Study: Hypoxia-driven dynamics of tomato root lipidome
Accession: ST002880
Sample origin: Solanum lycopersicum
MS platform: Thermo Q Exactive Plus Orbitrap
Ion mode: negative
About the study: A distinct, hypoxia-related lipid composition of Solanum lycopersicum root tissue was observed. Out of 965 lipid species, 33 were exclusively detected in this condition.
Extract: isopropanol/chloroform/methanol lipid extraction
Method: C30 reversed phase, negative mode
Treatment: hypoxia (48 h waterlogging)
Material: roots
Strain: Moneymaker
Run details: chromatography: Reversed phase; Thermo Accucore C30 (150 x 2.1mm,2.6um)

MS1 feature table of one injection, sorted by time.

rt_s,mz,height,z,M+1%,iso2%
1529,112.9803,2.0e5,-,-,-
1529,271.0161,1.8e5,-,-,-
1529,407.1688,1.4e5,-,-,-
1529,287.8662,1.3e5,-,-,-
1529,113.0241,1.2e5,-,-,-
1529,319.8727,1.2e5,-,-,-
1529,213.9101,1.1e5,-,-,-
1529,288.8649,1.0e5,-,-,-
1529,643.1787,1.0e5,1,56,-
1529,284.8671,8.3e4,-,-,-
1529,258.9007,7.5e4,-,-,-
1529,196.8783,6.6e4,-,-,-
1529,262.9118,5.7e4,-,-,-
1529,286.8654,5.5e4,-,-,-
1529,397.8889,5.2e4,-,-,-
1529,118.9352,5.2e4,-,-,-
1529,128.9273,4.9e4,-,-,-
1531,145.9225,3.3e5,1,12,-
1531,156.9800,2.8e5,-,-,-
1531,118.9229,2.2e5,-,-,-
1531,597.1888,2.1e5,1,41,-
1531,710.6672,1.9e5,-,-,-
1531,101.9323,1.7e5,-,-,-
1531,117.9177,1.6e5,-,-,-
1531,437.2058,1.5e5,-,-,-
1531,130.9278,9.1e4,-,-,-
1531,158.8920,6.7e4,-,-,-
1531,292.8679,5.7e4,-,-,-
1531,101.9227,5.2e4,-,-,-
1533,112.9977,1.1e5,-,-,-
1533,483.1956,5.7e4,-,-,-
1536,885.6828,4.8e5,1,59,17
1536,145.0495,4.7e5,-,-,-
1536,873.6827,1.4e5,1,58,24
1539,239.0595,2.3e5,-,-,-
1539,313.0787,1.7e5,-,-,-
1539,754.6936,9.1e4,-,-,-
1541,134.8934,4.3e5,-,-,-
1541,165.0399,1.4e5,-,-,-
1541,136.8904,1.2e5,-,-,-
1541,223.0280,8.9e4,-,-,-
1541,158.0812,7.9e4,-,-,-
1541,944.7328,5.1e4,1,59,-
1542,722.4713,6.7e4,2,81,-
1542,195.9914,5.1e4,-,-,-
1544,710.6672,1.4e5,-,-,-
1544,868.6802,1.2e5,-,-,-
1546,214.8510,1.1e5,-,-,-
1546,127.0385,1.0e5,-,-,-
1546,112.9976,1.0e5,-,-,-
1546,177.8592,6.4e4,-,-,-
1546,196.8539,6.0e4,-,-,-
1546,193.8541,5.1e4,-,-,-
1546,190.8550,5.0e4,-,-,-
1547,209.8493,1.8e5,-,-,-
1549,117.9350,3.9e5,-,-,-
1549,643.1788,9.7e4,-,-,-
1552,180.9723,3.4e5,-,-,-
1552,170.8323,2.4e5,-,-,-
1552,165.8364,2.4e5,-,-,-
1552,163.8393,2.4e5,-,-,-
1552,154.9727,1.8e5,-,-,-
1552,241.8563,1.8e5,-,-,-
1552,342.8550,1.6e5,-,-,-
1552,183.8971,1.5e5,-,-,-
1552,195.0244,1.5e5,-,-,-
1552,168.8353,1.5e5,-,-,-
1552,899.6987,1.3e5,1,68,-
1552,173.8682,1.3e5,-,-,-
1552,251.8853,1.1e5,-,-,-
1552,190.8587,1.0e5,-,-,-
1552,243.8534,9.7e4,-,-,-
1552,129.8780,8.9e4,-,-,-
1552,158.8920,8.3e4,-,-,-
1552,264.9345,8.1e4,-,-,-
1552,246.8524,8.0e4,-,-,-
1552,343.8527,8.0e4,-,-,-
1552,175.8653,7.8e4,-,-,-
1552,314.0972,6.8e4,-,-,-
1552,332.8266,6.3e4,-,-,-
1552,250.8471,6.0e4,-,-,-
1552,397.8891,5.7e4,-,-,-
1552,192.8553,5.7e4,-,-,-
1552,131.8751,5.3e4,-,-,-
1552,174.8282,5.2e4,-,-,-
1552,206.8827,4.9e4,-,-,-
1554,172.8292,1.0e5,-,-,-
1554,320.0600,4.9e4,-,-,-
1555,856.6805,2.2e5,1,47,-
1559,112.9448,2.0e5,-,-,-
1559,239.0597,1.6e5,-,-,-
1559,165.0399,1.1e5,-,-,-
1559,313.0787,1.1e5,-,-,-
1560,112.9804,1.9e5,-,-,-
1562,271.0161,2.4e5,-,-,-
1562,597.1888,1.7e5,1,45,-
1562,294.9503,1.3e5,-,-,-
1564,319.8728,1.3e5,-,-,-
1564,280.8984,1.3e5,-,-,-
1565,158.8921,6.6e4,-,-,-
